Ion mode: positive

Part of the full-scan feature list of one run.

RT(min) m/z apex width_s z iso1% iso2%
16.63 547.477 4.5e1 6 - - -
16.64 421.323 2.7e1 4 - - -
16.64 407.332 2.3e1 6 - - -
16.64 555.431 1.7e1 7 - - -
16.65 265.968 8.1e1 4 - - -
16.65 702.648 4.1e1 4 - - -
16.65 744.737 3.5e1 5 - - -
16.65 681.703 3.0e1 4 - - -
16.65 838.822 2.5e1 9 - - -
16.66 770.893 2.9e1 5 - - -
16.67 102.089 3.5e1 4 - - -
16.67 539.529 7.3e1 4 - - -
16.67 698.642 4.0e1 5 - - -
16.68 673.906 2.8e1 3 - - -
16.69 718.710 4.0e1 3 - - -
16.69 705.679 2.8e1 5 - - -
16.70 690.681 8.7e1 5 - - -
16.71 658.631 8.3e1 4 - - -
16.71 600.551 7.9e1 7 - - -
16.71 571.469 3.6e1 3 - - -
16.71 743.714 1.7e1 3 - - -
16.72 699.635 3.1e1 5 - - -
16.73 605.581 8.7e1 5 - - -
16.73 557.479 4.1e1 3 - - -
16.73 103.961 1.9e1 4 - - -
16.73 670.637 7.0e1 6 - - -
16.73 496.473 5.8e1 7 - - -
16.74 633.583 5.5e1 5 - - -
16.74 634.871 5.0e1 7 - - -
16.74 671.612 3.4e1 5 - - -
16.75 838.812 3.3e1 6 - - -
16.76 583.575 7.6e1 6 - - -
16.76 666.644 5.8e1 4 - - -
16.76 634.887 5.7e1 5 - - -
16.76 605.886 3.5e1 7 - - -
16.76 530.854 3.3e1 6 - - -
16.77 623.617 8.5e1 8 - - -
16.77 619.585 7.8e1 3 - - -
16.77 498.505 5.9e1 7 - - -
16.78 591.548 8.7e1 5 - - -
16.78 679.682 6.4e1 4 - - -
16.78 111.016 2.3e1 4 - - -
16.79 629.548 5.8e1 3 - - -
16.79 129.989 4.4e1 12 - - -
16.81 482.480 4.4e1 5 - - -
16.81 605.925 3.2e1 5 - - -
16.82 539.515 7.0e1 4 - - -
16.82 103.958 2.6e1 4 - - -
16.83 574.516 7.4e1 5 - - -
16.83 468.448 3.5e1 4 - - -
16.83 746.667 2.3e1 5 - - -
16.84 563.527 7.5e1 9 - - -
16.84 391.293 5.3e1 6 - - -
16.84 494.467 4.9e1 4 - - -
16.84 514.521 4.8e1 5 - - -
16.84 730.723 4.1e1 4 - - -
16.84 443.305 2.6e1 3 - - -
16.84 546.499 7.9e1 11 - - -
16.87 541.552 5.6e1 4 - - -
16.87 629.563 5.5e1 5 - - -
16.88 362.929 6.4e1 7 - - -
16.88 414.263 5.6e1 11 - - -
16.89 719.749 2.1e1 4 - - -
16.89 647.619 7.3e1 5 - - -
16.89 605.909 3.3e1 4 - - -
16.90 520.484 8.0e1 10 - - -
16.90 556.569 6.1e1 5 - - -
16.90 487.365 5.5e1 4 - - -
16.90 645.586 4.9e1 7 - - -
16.90 708.709 4.9e1 5 - - -
16.90 480.451 4.8e1 4 - - -
16.90 103.954 2.2e1 6 - - -
16.91 770.861 4.6e1 6 - - -
16.92 587.516 6.9e1 6 - - -
16.92 443.334 4.9e1 5 - - -
16.92 514.518 4.6e1 5 - - -
16.92 683.605 2.2e1 4 - - -
16.93 665.566 3.0e1 4 - - -
16.94 688.673 8.7e1 4 - - -
16.94 438.391 2.3e1 5 - - -
16.95 634.898 6.2e1 4 - - -
16.95 102.093 2.9e1 11 - - -
16.95 597.607 7.8e1 8 - - -
16.95 583.583 6.2e1 4 - - -
16.95 146.986 4.9e1 9 - - -
16.95 326.880 3.5e1 4 - - -
16.96 549.513 6.5e1 5 - - -
16.97 611.610 5.3e1 3 - - -
16.98 567.574 8.2e1 4 - - -
16.98 469.926 4.3e1 4 - - -
16.99 522.496 8.8e1 4 - - -
16.99 628.558 7.8e1 5 - - -
17.00 563.530 7.1e1 3 - - -
17.01 647.608 6.2e1 4 - - -
17.01 689.679 4.9e1 5 - - -
17.01 136.020 1.6e1 4 - - -
17.02 555.545 6.4e1 5 - - -
17.02 571.506 6.3e1 5 - - -
17.02 699.661 5.5e1 3 - - -
17.02 490.431 3.2e1 5 - - -
17.02 760.778 2.9e1 5 - - -
17.03 586.532 8.6e1 4 - - -
17.03 668.625 8.1e1 3 - - -
17.03 686.665 7.9e1 6 - - -
17.03 707.700 4.5e1 4 - - -
17.04 667.663 4.6e1 5 - - -
17.05 665.678 8.5e1 6 - - -
17.05 684.654 7.8e1 3 - - -
17.05 482.472 5.9e1 5 - - -
17.05 544.492 5.3e1 4 - - -
17.05 701.684 5.0e1 6 - - -
17.06 601.542 7.5e1 7 - - -
17.06 490.440 3.7e1 4 - - -
17.06 698.654 7.1e1 6 - - -
17.06 531.433 5.7e1 4 - - -
17.06 695.645 3.1e1 4 - - -
17.07 702.671 7.9e1 4 - - -
17.07 498.492 7.0e1 7 - - -
17.07 678.757 5.3e1 5 - - -
17.07 742.722 3.9e1 4 - - -
17.07 411.324 2.6e1 4 - - -
17.08 558.498 6.2e1 6 - - -
17.10 629.574 7.6e1 8 - - -
17.11 715.624 2.9e1 4 - - -
17.11 496.479 8.4e1 4 - - -
17.11 484.491 6.3e1 4 - - -
17.11 458.464 2.2e1 7 - - -
17.12 736.538 8.1e1 5 - - -
17.13 671.627 4.8e1 3 - - -
17.13 731.560 4.0e1 4 - - -
17.13 733.715 3.2e1 3 - - -
17.14 870.772 4.7e1 5 - - -
17.16 443.327 7.3e1 5 - - -
17.17 535.503 7.3e1 5 - - -
17.17 541.528 6.2e1 6 - - -
17.17 673.715 3.3e1 4 - - -
17.17 661.643 8.4e1 5 - - -
17.17 730.695 5.3e1 6 - - -
17.18 468.449 3.8e1 4 - - -
17.18 752.725 2.5e1 5 - - -
17.19 670.604 6.9e1 5 - - -
17.19 103.960 3.0e1 8 - - -
17.20 521.495 5.6e1 5 - - -
17.21 508.487 8.8e1 6 - - -
17.21 689.686 7.4e1 4 - - -
17.21 355.277 5.8e1 8 - - -
17.21 758.726 3.8e1 3 - - -
17.22 732.716 5.7e1 3 - - -
17.22 470.483 3.5e1 3 - - -
17.22 498.501 8.5e1 8 - - -
17.22 679.679 7.8e1 5 - - -
17.22 497.466 4.7e1 3 - - -
17.24 694.702 8.2e1 4 - - -
17.24 587.519 7.8e1 7 - - -
17.24 469.926 7.8e1 6 - - -
17.24 974.823 4.9e1 4 - - -
17.24 756.762 3.4e1 4 - - -
17.24 750.798 2.7e1 4 - - -
17.24 729.766 2.5e1 5 - - -
17.25 511.489 5.4e1 4 - - -
17.25 393.286 3.6e1 3 - - -
17.25 481.456 2.9e1 5 - - -
17.26 444.356 3.8e1 5 - - -
17.27 670.640 8.4e1 5 - - -
17.27 544.469 5.6e1 3 - - -
17.27 728.681 5.4e1 3 - - -
17.28 599.517 5.7e1 4 - - -
17.28 480.445 5.6e1 5 - - -
17.28 530.841 4.0e1 4 - - -
17.28 686.442 8.1e1 6 - - -
17.28 728.699 6.9e1 5 - - -
17.28 521.482 5.2e1 3 - - -
17.28 427.282 2.0e1 3 - - -
17.29 752.708 4.2e1 3 - - -
17.29 740.646 3.2e1 6 - - -
17.30 705.684 4.8e1 5 - - -
17.31 304.981 2.1e1 3 - - -
17.33 499.520 3.9e1 6 - - -
17.35 703.679 5.8e1 6 - - -
17.35 129.990 5.4e1 8 - - -
17.36 838.847 7.9e1 6 - - -
17.37 659.623 7.3e1 5 - - -
17.37 728.694 5.5e1 4 - - -
17.37 514.511 4.9e1 5 - - -
17.39 586.541 8.5e1 4 - - -
17.39 516.450 4.7e1 4 - - -
17.39 1006.743 3.8e1 4 - - -
17.39 750.774 3.7e1 7 - - -
17.39 766.709 3.0e1 4 - - -
17.39 102.088 2.5e1 5 - - -
17.40 686.670 8.7e1 5 - - -
17.40 700.682 7.4e1 4 - - -
17.41 1042.772 5.1e1 3 - - -
17.42 716.702 7.1e1 6 - - -
17.42 422.330 5.3e1 5 - - -
17.43 535.499 8.2e1 8 - - -
17.44 673.910 6.1e1 4 - - -
17.44 543.432 2.1e1 5 - - -
17.44 710.667 5.4e1 3 - - -
17.45 144.986 8.2e1 14 - - -
17.45 728.714 6.0e1 4 - - -
17.45 673.895 5.6e1 7 - - -
17.45 717.679 3.9e1 4 - - -
17.46 518.459 7.0e1 4 - - -
17.46 129.991 5.1e1 5 - - -
17.47 744.708 3.7e1 4 - - -
17.49 906.829 7.9e1 3 - - -
17.49 707.746 4.5e1 4 - - -
17.50 469.934 7.1e1 5 - - -
17.50 537.915 6.7e1 3 - - -
17.50 547.496 5.9e1 4 - - -
17.50 687.667 5.5e1 5 - - -
17.50 482.499 4.3e1 5 - - -
17.50 102.091 2.8e1 5 - - -
17.51 691.676 7.4e1 8 - - -
17.51 146.983 4.2e1 5 - - -
17.51 683.620 4.0e1 4 - - -
17.52 556.562 8.4e1 2 - - -
17.52 698.646 7.3e1 7 - - -
17.53 612.591 7.3e1 4 - - -
17.53 615.540 7.0e1 6 - - -
17.54 974.816 6.3e1 4 - - -
17.55 532.481 7.6e1 6 - - -
17.55 533.467 6.2e1 4 - - -
17.55 129.997 4.2e1 3 - - -
17.55 530.872 2.0e1 4 - - -
17.55 561.497 7.4e1 5 - - -
17.55 714.688 6.3e1 5 - - -
17.56 677.662 8.4e1 8 - - -
17.56 586.522 7.9e1 8 - - -
17.56 639.651 6.9e1 4 - - -
17.56 482.467 5.0e1 4 - - -
17.56 486.507 3.2e1 5 - - -
17.57 484.487 5.8e1 5 - - -
17.59 496.485 6.5e1 4 - - -
17.59 684.624 6.1e1 6 - - -
17.59 558.483 5.0e1 4 - - -
17.59 517.422 3.4e1 6 - - -
17.60 186.154 3.4e1 3 - - -
17.61 587.526 6.7e1 6 - - -
17.61 536.876 2.7e1 5 - - -
17.63 469.929 8.7e1 4 - - -
17.63 600.552 8.0e1 5 - - -
17.64 518.472 4.7e1 5 - - -
17.66 673.892 8.1e1 4 - - -
17.66 938.770 5.4e1 4 - - -
17.66 975.800 6.5e1 6 - - -
17.66 1142.737 4.3e1 6 - - -
17.67 614.548 7.1e1 3 - - -
17.67 621.567 6.2e1 3 - - -
17.67 599.522 5.5e1 4 - - -
17.67 990.761 3.6e1 4 - - -
17.68 607.578 8.5e1 4 - - -
17.68 591.561 7.5e1 8 - - -
17.68 522.489 7.2e1 6 - - -
17.68 663.644 7.1e1 3 - - -
17.68 716.685 5.8e1 3 - - -
17.68 659.607 5.5e1 4 - - -
17.69 575.538 5.9e1 3 - - -
17.69 545.479 3.9e1 6 - - -
17.70 469.925 7.5e1 4 - - -
17.70 482.482 3.3e1 4 - - -
17.71 741.870 7.7e1 5 - - -
17.71 525.503 6.2e1 5 - - -
17.71 1076.738 3.3e1 3 - - -
17.72 615.561 7.1e1 4 - - -
17.72 514.518 3.8e1 3 - - -
17.72 728.757 3.8e1 3 - - -
17.72 406.325 3.5e1 6 - - -
17.73 945.812 7.5e1 3 - - -
17.73 544.483 5.0e1 4 - - -
17.73 808.805 3.7e1 4 - - -
17.74 1013.805 7.2e1 3 - - -
17.75 661.644 6.4e1 6 - - -
17.75 546.497 6.4e1 4 - - -
17.75 1586.627 5.4e1 4 - - -
17.77 809.860 8.2e1 8 - - -
17.78 671.625 3.4e1 5 - - -
17.83 313.906 4.3e1 4 - - -
17.85 108.963 1.3e1 3 - - -
17.87 146.974 6.1e1 7 - - -
17.87 126.967 3.7e1 5 - - -
17.88 109.024 3.8e1 4 - - -
17.89 156.970 7.6e1 4 - - -
17.89 398.770 4.7e1 4 - - -
17.90 127.459 2.0e1 6 - - -
17.91 304.890 7.9e1 3 - - -
17.92 145.934 2.7e1 4 - - -
17.93 187.954 2.7e1 5 - - -
17.94 405.798 1.8e1 5 - - -
17.95 206.429 1.5e1 4 - - -
17.96 387.828 4.2e1 4 - - -
17.96 232.949 4.0e1 4 - - -
17.96 486.779 3.9e1 4 - - -
17.96 732.642 1.6e1 3 - - -
17.96 352.853 1.5e1 3 - - -
17.97 187.961 2.2e1 4 - - -
17.98 173.956 4.8e1 4 - - -
17.98 133.974 4.0e1 4 - - -
18.00 379.867 2.5e1 4 - - -
18.00 153.986 1.2e1 3 - - -
18.01 110.520 5.6e1 8 - - -
18.01 146.984 2.8e1 5 - - -
18.02 338.846 8.6e1 7 - - -
18.02 580.674 1.3e1 3 - - -
18.02 597.671 1.3e1 5 - - -
18.02 635.713 1.2e1 4 - - -
18.03 111.971 5.3e1 6 - - -
18.04 126.972 2.8e1 5 - - -
18.04 381.857 1.3e1 3 - - -
18.04 304.890 3.0e1 5 - - -
18.05 153.954 2.2e1 4 - - -
18.05 380.844 1.2e1 4 - - -
18.06 165.451 7.7e1 11 - - -
18.06 139.969 7.4e1 12 - - -
18.06 287.887 7.1e1 7 - - -
18.06 174.450 2.0e1 6 - - -
18.06 185.468 1.1e1 4 - - -
18.07 486.745 2.4e1 4 - - -
18.07 180.992 2.2e1 4 - - -
18.08 169.979 2.1e1 4 - - -
18.09 525.713 1.8e1 5 - - -
18.09 111.515 1.2e1 8 - - -
18.10 143.963 5.6e1 4 - - -
18.10 223.913 3.7e1 4 - - -
18.10 140.951 1.1e1 3 - - -
18.11 151.957 1.8e1 4 - - -
18.11 109.017 1.6e1 4 - - -
18.11 452.797 1.2e1 4 - - -
18.12 287.889 7.0e1 7 - - -
18.13 520.723 1.4e1 6 - - -
18.14 201.003 2.2e1 3 - - -
18.14 194.914 7.1e0 4 - - -
18.15 139.028 9.3e0 4 - - -
18.15 114.967 3.7e1 4 - - -
18.15 305.856 2.4e1 4 - - -
18.15 127.458 1.3e1 4 - - -
18.16 183.966 8.6e0 4 - - -
18.17 125.964 1.1e1 5 - - -
18.17 188.966 8.1e0 5 - - -
18.18 142.963 6.6e1 4 - - -
18.18 100.511 2.3e1 7 - - -
18.18 249.377 1.0e1 6 - - -
18.19 297.871 1.5e1 3 - - -
18.20 102.017 1.1e1 5 - - -
18.20 372.834 1.0e1 6 - - -
18.21 537.748 8.1e0 6 - - -
18.21 352.889 8.1e0 7 - - -
18.25 533.758 8.9e0 4 - - -
18.26 143.965 5.6e1 9 - - -
18.26 210.928 3.5e1 3 - - -
18.26 143.960 4.7e1 7 - - -
18.26 129.036 9.1e0 6 - - -
18.27 142.966 6.1e1 7 - - -
18.29 290.880 8.3e0 6 - - -
18.29 387.879 4.8e0 4 - - -
18.30 241.901 1.3e1 3 - - -
18.32 112.957 9.1e0 5 - - -
18.32 194.917 5.1e0 5 - - -
18.34 149.952 3.1e1 4 - - -
18.34 145.925 2.3e1 4 - - -
18.37 111.025 4.5e1 4 - - -
18.37 186.962 8.0e1 7 - - -
18.37 410.769 9.6e0 3 - - -
18.37 142.504 3.0e0 5 - - -
18.38 100.511 1.4e1 4 - - -
18.38 386.815 1.3e1 3 - - -
18.38 183.991 1.2e1 4 - - -
18.38 101.052 1.1e1 3 - - -
18.38 457.731 4.1e0 6 - - -
18.39 111.020 3.7e1 6 - - -
18.40 145.923 1.9e1 5 - - -
18.40 115.965 1.0e1 5 - - -
18.40 144.931 7.1e0 6 - - -
18.42 165.451 2.0e1 8 - - -
18.42 140.955 7.8e0 3 - - -
18.43 163.930 6.1e0 5 - - -
18.43 130.022 5.1e0 5 - - -
18.44 193.926 7.7e1 4 - - -
18.44 342.826 8.1e0 5 - - -
18.45 151.940 6.4e0 5 - - -
18.47 143.959 4.7e1 4 - - -
18.47 100.508 8.1e0 5 - - -
18.48 146.945 2.1e1 4 - - -
18.49 182.981 6.8e1 4 - - -
18.49 159.964 3.2e1 5 - - -
18.49 119.060 5.1e0 3 - - -
18.50 128.959 3.4e1 11 - - -
18.50 263.861 1.2e1 9 - - -
18.50 144.973 8.7e0 6 - - -
18.51 185.011 1.3e1 4 - - -
18.51 141.875 5.5e0 3 - - -
18.52 338.848 4.4e1 4 - - -
18.53 186.962 7.1e1 5 - - -
18.53 486.761 5.1e0 3 - - -
18.54 117.937 2.0e1 7 - - -
18.54 129.039 1.1e1 3 - - -
18.54 387.815 4.1e0 3 - - -
18.55 180.993 1.0e1 5 - - -
18.56 128.951 3.1e1 4 - - -
